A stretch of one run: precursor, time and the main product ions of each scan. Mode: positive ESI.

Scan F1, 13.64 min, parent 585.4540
strong (>30%): 147.1206 551.4900 495.0203 372.2280 491.3496 134.0798 233.1631 327.1915 532.4625 284.1768

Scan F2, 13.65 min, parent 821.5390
strong (>30%): 821.5322
medium (5-30%): 717.1487 590.2465 814.6236 550.3619 198.1232 668.9150 173.1212 516.2717 85.1042

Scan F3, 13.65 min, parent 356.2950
strong (>30%): 315.2049 312.1317 151.1460 349.6515 236.1115 327.2093 215.1763 202.1405 100.0692 232.1400

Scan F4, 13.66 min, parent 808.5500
strong (>30%): 123.0954 250.2172 551.5083 649.4752 767.6632 335.2108 345.2060 773.6348 777.5894 227.1934

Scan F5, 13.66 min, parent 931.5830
strong (>30%): 931.5770
medium (5-30%): 501.4073
weak (<5%): 768.9783 781.5448 913.6576 781.2233 500.1420 866.0059 809.9251 159.1406

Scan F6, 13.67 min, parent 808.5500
strong (>30%): 808.5579
medium (5-30%): 299.1135 455.2703
weak (<5%): 303.2130 575.4616 734.4668 790.7138 421.3461 541.3814 570.3663

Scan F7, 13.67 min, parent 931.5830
strong (>30%): 931.5787
medium (5-30%): 869.6639 175.1344 763.4976
weak (<5%): 773.4634 281.1812 139.0089 373.1002 929.1844 775.5165

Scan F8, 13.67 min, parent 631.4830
strong (>30%): 631.4886
medium (5-30%): 615.1665 213.1487 280.2745 373.2855 83.0874 599.6230 251.1781 614.3765 613.4554

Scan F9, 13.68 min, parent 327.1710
strong (>30%): 93.0381 270.1180 283.2318 109.1048 77.0326 252.9747 227.2582 163.1475 227.1718 311.1600

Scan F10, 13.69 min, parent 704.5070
strong (>30%): 563.5125 564.5142 563.4877
medium (5-30%): 564.4929 564.5469 519.3064 665.4174 372.4000 493.0887 232.1669

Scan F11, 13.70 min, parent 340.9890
strong (>30%): 281.1896 282.0580 270.2160 301.0840 170.0917 186.1323 325.0036 286.0362 300.2249 159.0141

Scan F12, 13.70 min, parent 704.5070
strong (>30%): 563.5048 564.5118
medium (5-30%): 168.0720
weak (<5%): 240.2580 125.1024 325.2784 563.5456 563.4254 641.4152 212.1682

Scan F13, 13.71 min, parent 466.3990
strong (>30%): 114.0555 196.1356
medium (5-30%): 196.1263 115.0390 86.0669 214.1472 83.0884 193.1615 165.1621 189.0795

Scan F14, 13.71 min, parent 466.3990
strong (>30%): 196.1361 114.0552 114.0625
medium (5-30%): 115.0414 86.0605 167.0885 83.0857 197.1383 426.3826 183.9944

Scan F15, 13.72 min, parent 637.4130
strong (>30%): 337.0170 522.9576 430.1693 592.2043 343.1917 515.9190 454.3965 199.0919 114.0984 327.1960

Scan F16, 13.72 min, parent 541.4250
strong (>30%): 367.3530 393.3378 221.1339 124.0877 182.0526 241.1527 355.2543 133.0882 177.1115 125.1288

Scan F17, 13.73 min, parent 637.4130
strong (>30%): 327.1495 117.9644 279.2082 194.1403 573.5535 346.0924 264.2551 213.1461 327.1277 381.1819

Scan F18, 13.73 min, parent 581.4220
strong (>30%): 537.5305 554.3256 540.3453 301.0777 95.0099 235.1490 196.1643 282.2708 300.3110 325.3117

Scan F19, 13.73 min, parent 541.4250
strong (>30%): 89.0658
medium (5-30%): 210.1584 495.3700 283.1730 133.0840 100.1174 191.0952 500.4199 451.3939 367.3292

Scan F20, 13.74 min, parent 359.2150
strong (>30%): 203.0908 176.1131 341.0208 332.1883 115.0734 95.0906 99.0480 342.2397 187.0038 187.0605

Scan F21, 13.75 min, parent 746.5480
strong (>30%): 514.3831 236.1496 131.0687 269.0031 729.6303 119.0814 629.4198 683.4739 151.1457 475.3761

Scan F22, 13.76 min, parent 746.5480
strong (>30%): 746.5564 357.3313 374.3079 400.2679 283.2745 265.1714 556.2591 492.2425 101.0989 511.2707

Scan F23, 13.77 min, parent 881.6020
strong (>30%): 881.6091 635.3124
medium (5-30%): 532.0144 634.1496 777.6515 637.4637 218.0922 263.1208 848.0992 426.2360

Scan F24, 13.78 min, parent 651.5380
strong (>30%): 197.1389 623.3589 101.0634 280.2600 639.8947 147.1168 191.1840 323.2161 533.3585 589.4858

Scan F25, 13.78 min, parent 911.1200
strong (>30%): 911.1125 865.3970
medium (5-30%): 896.8032 623.5196 909.1119 358.0608 465.3429 685.5569 333.1686 209.1536

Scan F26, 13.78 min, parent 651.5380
strong (>30%): 623.3708 353.3105 589.4820 649.4512 480.4140 623.3532 121.1039 213.0960 197.1357 505.4019

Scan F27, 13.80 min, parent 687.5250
strong (>30%): 687.5284
medium (5-30%): 646.3444 300.1601 444.2887 462.0291 141.1348 371.2463 133.0807 195.1479 383.2278

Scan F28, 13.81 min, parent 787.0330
strong (>30%): 787.0361
weak (<5%): 441.3929 503.0868 362.2846 657.0651 695.2106 554.3770 747.9243 227.2171 315.2881

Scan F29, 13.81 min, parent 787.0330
strong (>30%): 787.0342
weak (<5%): 670.3294 619.5885 531.0691 537.3474 368.3434 723.5609 81.0333 391.2632 554.2925

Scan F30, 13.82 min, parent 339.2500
strong (>30%): 162.1072 211.0785 240.0963 201.1515 239.1667 213.1401
medium (5-30%): 147.0771 70.0711 226.0970 293.3056

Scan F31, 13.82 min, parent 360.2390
strong (>30%): 159.1194 342.2524 187.0111 189.0725 141.0715 271.1505 181.1814 304.2738 91.0525 116.0533

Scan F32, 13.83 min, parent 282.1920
strong (>30%): 191.1139 134.0948 112.9916 241.1230 201.1423 210.1359 112.0778 134.0901 104.0924 152.1156

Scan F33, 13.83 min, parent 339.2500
strong (>30%): 227.0881 227.8156 254.1497 334.8640 221.0735 209.1230 254.0909 136.1169 150.1315 190.1200

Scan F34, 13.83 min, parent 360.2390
strong (>30%): 272.1571 203.0919 291.2044 192.0507 225.1262 175.0547 119.0885 88.0207 187.0170 315.1446

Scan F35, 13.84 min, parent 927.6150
strong (>30%): 927.6086
medium (5-30%): 471.3432 243.1577 909.6487 759.4769 576.4675 339.1968 123.1243 219.0869 737.4863

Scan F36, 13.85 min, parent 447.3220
strong (>30%): 149.0234 149.0338
medium (5-30%): 343.0171 121.0279 260.8276 407.3402 150.0299 207.0477 181.1170 208.0316

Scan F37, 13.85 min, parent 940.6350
strong (>30%): 773.7646 860.0779 378.2424 479.3726 905.6771 609.2554 595.4015 399.3777 899.6152 279.0891

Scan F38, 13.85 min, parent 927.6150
strong (>30%): 273.1860 455.3242 829.7309 910.8710 185.1074 920.1510 397.2931 650.1406 712.4355 99.0776

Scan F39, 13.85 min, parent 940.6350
strong (>30%): 940.6285
medium (5-30%): 570.4246 818.9902 609.8517 863.7671
weak (<5%): 649.9297 719.1187 767.7330 703.5118 759.4257

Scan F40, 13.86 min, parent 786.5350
strong (>30%): 786.5266
medium (5-30%): 124.0907 507.3791 780.4117 748.4725 415.2952 396.3436 337.2787 575.4969 642.5096

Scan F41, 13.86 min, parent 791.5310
strong (>30%): 791.5284
medium (5-30%): 259.1591 383.1826 252.1940 629.4260 493.3781 723.0555 750.9355 149.1004 396.3342

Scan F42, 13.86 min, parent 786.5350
strong (>30%): 786.5312
medium (5-30%): 258.1856 705.6175 435.3196 575.4965 438.7189 501.9177 664.3627 744.9540 741.5058

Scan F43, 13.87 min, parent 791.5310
strong (>30%): 791.5349
medium (5-30%): 662.4011
weak (<5%): 513.4175 227.1225 357.2732 135.1153 525.8611 155.1056 232.0651 668.9260

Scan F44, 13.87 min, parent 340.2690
strong (>30%): 340.2713 121.0677 255.1051 295.1676 104.0510 297.1573 227.0775 298.1103 228.1581 126.1177

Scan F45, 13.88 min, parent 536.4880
strong (>30%): 264.2699 252.2796
medium (5-30%): 265.2674 418.4083 265.2786 282.2969 128.9811 282.2827 313.1946 507.5157

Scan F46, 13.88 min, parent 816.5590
strong (>30%): 816.5553
medium (5-30%): 561.3898
weak (<5%): 313.2027 172.1129 686.8362 341.2110 611.5148 307.1898 735.7949 117.0950

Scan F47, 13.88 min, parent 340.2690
strong (>30%): 143.0759 251.2467 270.1330 133.1005 227.0763 282.2818 324.2863 164.1548 151.0709 109.1026

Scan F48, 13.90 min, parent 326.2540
strong (>30%): 286.2241 286.1545 135.0894 280.2764 97.1029 204.0723 326.2569 200.1437
medium (5-30%): 310.1773 89.0620

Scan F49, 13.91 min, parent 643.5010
strong (>30%): 459.2917 89.0651 402.2768 503.3781 442.2659 408.3033 610.8626
medium (5-30%): 98.9829 385.2656

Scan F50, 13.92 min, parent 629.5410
strong (>30%): 327.2527 134.0894 133.0923 475.3008 133.0828 335.2521 102.1291 273.1667 177.1046 229.0816

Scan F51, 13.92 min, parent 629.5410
strong (>30%): 382.2553 573.7141 332.2431 543.3377 267.1432 399.8559 355.2531 205.1976 239.1500 546.3572

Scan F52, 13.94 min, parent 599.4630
strong (>30%): 415.2535 265.1656 572.4421 133.0849 87.0453 221.0909 89.0601 371.2397 347.2433 566.4870

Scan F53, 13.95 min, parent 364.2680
strong (>30%): 191.0769 263.1275 103.0386 210.0857 279.1304 314.8194 220.1098 322.2571 205.0931 145.1020

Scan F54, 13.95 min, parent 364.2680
strong (>30%): 364.2725 325.0027 275.1419 215.1053 263.1196 347.2630 173.0790 119.0863 149.0525 189.1610

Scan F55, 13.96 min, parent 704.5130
strong (>30%): 563.5070 564.5182
medium (5-30%): 564.4932 477.3947 444.1272 133.0924 358.3232 361.2081
weak (<5%): 312.6958 397.0963

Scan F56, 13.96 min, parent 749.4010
strong (>30%): 749.4094
medium (5-30%): 359.1435 619.3099 508.5220 284.2769 538.2004 534.3474 213.1626 353.2491 339.3259

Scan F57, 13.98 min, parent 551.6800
strong (>30%): 533.4067 313.1956 311.2595 491.3779 374.3555 270.2348 258.2694 551.6733 469.3332 516.3146

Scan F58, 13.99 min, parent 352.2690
strong (>30%): 202.0586 224.1577 252.1851 280.1182 121.1050 177.0916 312.3250 97.1060 173.0752 280.1021

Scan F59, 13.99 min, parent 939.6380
strong (>30%): 939.6290
medium (5-30%): 904.6683 931.9326 579.5295 235.2052 856.7571 702.4621 803.7850 846.3777 898.6610

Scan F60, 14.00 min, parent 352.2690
strong (>30%): 83.0878 211.1593 233.1259 125.0956 201.0495 123.1194 297.1557 151.0437 137.0566 352.2641

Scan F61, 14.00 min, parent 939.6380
strong (>30%): 939.6484
medium (5-30%): 770.8393 581.1071 431.2987 642.0849 589.4590 233.1801 795.5479 262.1904 259.1283

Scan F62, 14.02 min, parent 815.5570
strong (>30%): 815.5564
weak (<5%): 173.1190 392.3184 545.7982 610.3209 779.5200 506.4565 691.4951 229.1389 335.3203

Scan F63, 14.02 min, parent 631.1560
strong (>30%): 631.1602
medium (5-30%): 329.1705 115.0730 530.1348 602.2768 375.0773 455.0089 585.4333 174.1476 485.3434

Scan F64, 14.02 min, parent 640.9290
strong (>30%): 640.9384
medium (5-30%): 125.0997 321.1862 634.4499 251.1691
weak (<5%): 623.4633 559.9736 604.4557 429.2723 483.7980

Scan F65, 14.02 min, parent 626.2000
strong (>30%): 355.0697 371.1005
medium (5-30%): 281.0517 223.0669 383.3017 429.0944 267.0071 207.0389 282.2861 430.1056

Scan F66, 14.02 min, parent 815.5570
strong (>30%): 815.5624
weak (<5%): 780.5189 321.2103 779.5356 710.5547 731.4284 808.9425 587.4819 341.0191 549.2509

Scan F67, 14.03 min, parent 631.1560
strong (>30%): 327.2158 347.1396 514.8261 357.0580 551.3641 265.2683 360.2384 422.0155 360.2664 426.4057

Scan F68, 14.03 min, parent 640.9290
strong (>30%): 252.2051 589.7608 207.1482 267.1244 631.5443 224.1644 239.1477

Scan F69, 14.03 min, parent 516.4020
strong (>30%): 472.2655 57.0738 437.0538 201.1697 281.2270 496.1986 476.2514

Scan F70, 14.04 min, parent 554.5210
strong (>30%): 282.2795 271.2743 253.2710 510.5136 509.5063 254.2645 254.2458 510.4962 319.3363 295.1758

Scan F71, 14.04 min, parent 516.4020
strong (>30%): 319.0546 401.7486
medium (5-30%): 124.0856 213.1596 451.4708

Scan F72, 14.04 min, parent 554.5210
strong (>30%): 299.3058 281.2944 254.2523 282.2765 254.2621 510.5014
medium (5-30%): 315.1911 509.5140 177.1114 253.2698

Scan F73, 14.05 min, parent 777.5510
strong (>30%): 777.5622
medium (5-30%): 559.5053 589.4880 522.4152 408.3442 733.5255 241.2147 280.2577 731.4514 472.3657

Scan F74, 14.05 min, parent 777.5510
strong (>30%): 777.5457
medium (5-30%): 692.4872 238.0793 586.5692 342.0777 89.0620 400.2801 175.1544 760.5570 88.0755

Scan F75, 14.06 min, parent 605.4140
strong (>30%): 605.4224
medium (5-30%): 565.2364 176.0648 212.2390
weak (<5%): 379.3225 181.0957 393.2556 156.0788 139.0735 305.1371

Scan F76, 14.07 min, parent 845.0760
strong (>30%): 845.0779
medium (5-30%): 582.8883 771.5496
weak (<5%): 558.4951 743.4096 652.5777 707.4856 738.5153

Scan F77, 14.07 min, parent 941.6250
strong (>30%): 941.6192
weak (<5%): 175.1383 611.6044 831.1909 373.9092 606.2935 133.0558 853.0774 715.4575 702.4497

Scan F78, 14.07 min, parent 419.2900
strong (>30%): 149.0218
medium (5-30%): 149.0328 401.9900 150.0210 85.1082 85.1032 259.2412 317.2294 190.1650 167.0333

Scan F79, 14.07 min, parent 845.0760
strong (>30%): 845.0814
medium (5-30%): 471.3149 329.1974 816.5460 770.9170 811.5530 185.1148 490.3709 435.3143 553.3680

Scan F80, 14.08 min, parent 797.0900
strong (>30%): 137.1088 797.0826
medium (5-30%): 155.1129 195.1546 427.2236 527.3154 595.3599 477.2924 411.3185 684.5990

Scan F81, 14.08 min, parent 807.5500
strong (>30%): 790.6883 245.1037 792.1992 681.0170 760.5002 626.2194 394.3331 665.4127 394.1447 330.1940

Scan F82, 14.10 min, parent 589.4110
strong (>30%): 589.4115
medium (5-30%): 371.1413 506.4865 288.1797 138.0893 571.3564 548.2731 315.2562 100.1121 171.1143

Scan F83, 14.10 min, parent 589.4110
strong (>30%): 571.5605 516.2919 344.2764 549.5190 165.0890 448.1397 331.2706 488.4153 572.5640 587.4973

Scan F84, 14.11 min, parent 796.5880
strong (>30%): 183.1450 696.4462 297.2755 213.1901 607.4556 750.8486 648.5556 606.3669 677.4391 438.2467

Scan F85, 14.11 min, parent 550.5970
strong (>30%): 296.2569 473.8819 455.1918 265.1739 533.4767 139.1500 317.2503 424.7222 251.1334 380.1856

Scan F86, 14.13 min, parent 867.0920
strong (>30%): 867.0897
medium (5-30%): 447.3731 203.1409 759.3364 634.5101 468.3706 812.4233 833.5871 758.0156 784.9401

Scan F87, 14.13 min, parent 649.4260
strong (>30%): 649.4347
medium (5-30%): 164.0897 506.9532 450.2787 573.5596 607.3821 243.1773 273.1867 171.1364 145.1242

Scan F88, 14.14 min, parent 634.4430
strong (>30%): 403.0325 572.2277 598.5389 228.1981 69.0430 567.3649 595.4069 89.0597 354.2877 623.2693

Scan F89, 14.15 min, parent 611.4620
strong (>30%): 218.1590 576.4705 503.3221 571.5507 158.1050 304.0721 327.3224 133.0901 355.0582 421.3208

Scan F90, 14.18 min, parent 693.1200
strong (>30%): 374.2112 393.2106 504.3669 131.0366 579.3113 648.3552 463.3276 589.4588

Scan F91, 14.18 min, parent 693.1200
strong (>30%): 693.1190 451.2123 233.1107
medium (5-30%): 403.1464 658.4620 656.4321 602.5544 629.4677 483.1686 653.5021

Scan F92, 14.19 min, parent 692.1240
strong (>30%): 692.1340
medium (5-30%): 665.2644 452.4561 299.1674 674.2011 342.1922 332.2392 117.0932 356.1853

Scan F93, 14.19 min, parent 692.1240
strong (>30%): 692.1290
medium (5-30%): 551.4926 289.2081 677.4639 215.1839 389.7829 465.3443 510.4021 657.4718 318.1214

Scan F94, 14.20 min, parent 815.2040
strong (>30%): 355.0707
medium (5-30%): 356.0683 221.0905 429.0910 636.6066 654.6007 282.0443 281.0490 282.0596 416.0373

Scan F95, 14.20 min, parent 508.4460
strong (>30%): 138.0936
medium (5-30%): 238.1914 238.1770 156.1015 127.0553 139.0981 128.0688 147.1132 412.3176 467.3127

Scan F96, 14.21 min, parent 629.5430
strong (>30%): 517.2916 256.2698 441.3204 283.2625 594.5290 541.5093 443.7781 371.2379 586.3851 611.4985

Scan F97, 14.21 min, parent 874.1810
strong (>30%): 874.1874
medium (5-30%): 587.5532 198.1404 355.0721 864.9143 295.2093 793.5370 846.6302 702.5317 504.1152

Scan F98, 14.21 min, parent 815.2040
strong (>30%): 355.0688 654.6056
medium (5-30%): 356.0684 147.0665 665.4540 281.0458 221.0792 503.1311 282.0582 281.0682

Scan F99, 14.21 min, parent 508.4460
strong (>30%): 138.0911
medium (5-30%): 198.9757 238.1934 156.0977 238.1772 189.1707 140.0979 139.0775 271.2732 327.3274

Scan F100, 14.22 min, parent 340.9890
strong (>30%): 301.0735 261.1473 174.0833 305.1635 237.0653 238.1698 121.0266 212.1702 208.1003 217.0891

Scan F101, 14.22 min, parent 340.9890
strong (>30%): 301.0787 268.2726 273.2461 215.1161 203.1677 297.1599
medium (5-30%): 154.9886 256.1676 148.0885 165.1610

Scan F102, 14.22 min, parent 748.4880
strong (>30%): 748.4882
medium (5-30%): 295.2151 461.2605 653.7783 619.6045 512.3112 556.3538 707.9453 115.0740 305.8455

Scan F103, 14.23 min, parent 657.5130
strong (>30%): 459.2717 509.4758 377.3697 111.0662 369.2640 115.1142 371.1665 421.3474 617.4270 133.0812

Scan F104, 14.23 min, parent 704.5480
strong (>30%): 563.5082 564.5117
medium (5-30%): 564.4945 283.2676 505.3846 562.4859 453.3202 283.2538 524.4297 376.2487

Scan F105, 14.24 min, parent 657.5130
strong (>30%): 657.5221
medium (5-30%): 79.0579 299.2536 581.2222 586.5040 203.9648 611.4755
weak (<5%): 585.4387 612.4357 619.4429

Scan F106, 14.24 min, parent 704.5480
strong (>30%): 563.5051 564.5330 563.4894 564.5151
medium (5-30%): 301.2527 647.1019 410.3229 266.1173 284.2622 647.4164

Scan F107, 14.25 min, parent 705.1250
strong (>30%): 705.1287
medium (5-30%): 564.5176 564.5020 211.2462 563.4974 547.8699 480.4245 552.3273 133.1058 341.2641

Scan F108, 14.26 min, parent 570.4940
strong (>30%): 133.0950 570.4912 89.0583 122.9565 372.2470 229.1842 303.0838 371.2163 316.2220 137.0165

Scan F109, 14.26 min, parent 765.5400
strong (>30%): 765.5399
medium (5-30%): 409.2721 642.9432 467.3746 180.1515 538.3376 385.1615 650.6096 699.4749
weak (<5%): 247.2258

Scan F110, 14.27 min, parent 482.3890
strong (>30%): 441.2939 441.3148
medium (5-30%): 339.2548 442.2994 133.0870 422.3716 315.1557 316.1454 436.3744 171.0119

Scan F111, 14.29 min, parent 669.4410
strong (>30%): 176.9774 355.0797 602.2565 356.0752 390.2589 624.4494 150.0595 434.4098 581.3066 284.2641

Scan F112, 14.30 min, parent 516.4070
strong (>30%): 476.4275 334.3086 516.4091 211.1514 261.1056 470.2387 399.1970

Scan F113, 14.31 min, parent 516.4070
strong (>30%): 480.8651 165.1642 348.9754 165.0362 303.2284 434.9923 153.0568 457.3441 279.1509 352.3931

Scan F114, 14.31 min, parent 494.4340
strong (>30%): 114.0537 196.1352
medium (5-30%): 196.1430 197.1382 259.1391 89.0600 375.2549 230.2493 475.9894 95.0837

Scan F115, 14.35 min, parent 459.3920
strong (>30%): 273.0623 195.1462 441.4445 121.0631 409.3806 235.1253 281.2286 419.2441 194.1563 327.1843

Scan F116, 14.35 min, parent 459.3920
strong (>30%): 207.0720 403.2056 118.0938 167.0429 167.1117 401.9830

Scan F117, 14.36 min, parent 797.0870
strong (>30%): 797.0816
medium (5-30%): 627.4046 255.1695 698.9308 311.2549 330.2057 708.4523 779.5617 196.1045 365.2024

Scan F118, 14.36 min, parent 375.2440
strong (>30%): 197.1202 177.0724 191.0745 71.0530 309.2492 265.1599 153.0385 253.9662 232.9780 137.0419

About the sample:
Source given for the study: cover crops
Preparation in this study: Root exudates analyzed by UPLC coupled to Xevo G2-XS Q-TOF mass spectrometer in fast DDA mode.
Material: root exudate
Dataset: CoverCrop RootExudates LCMS/MS DDA
Keywords: cover crops
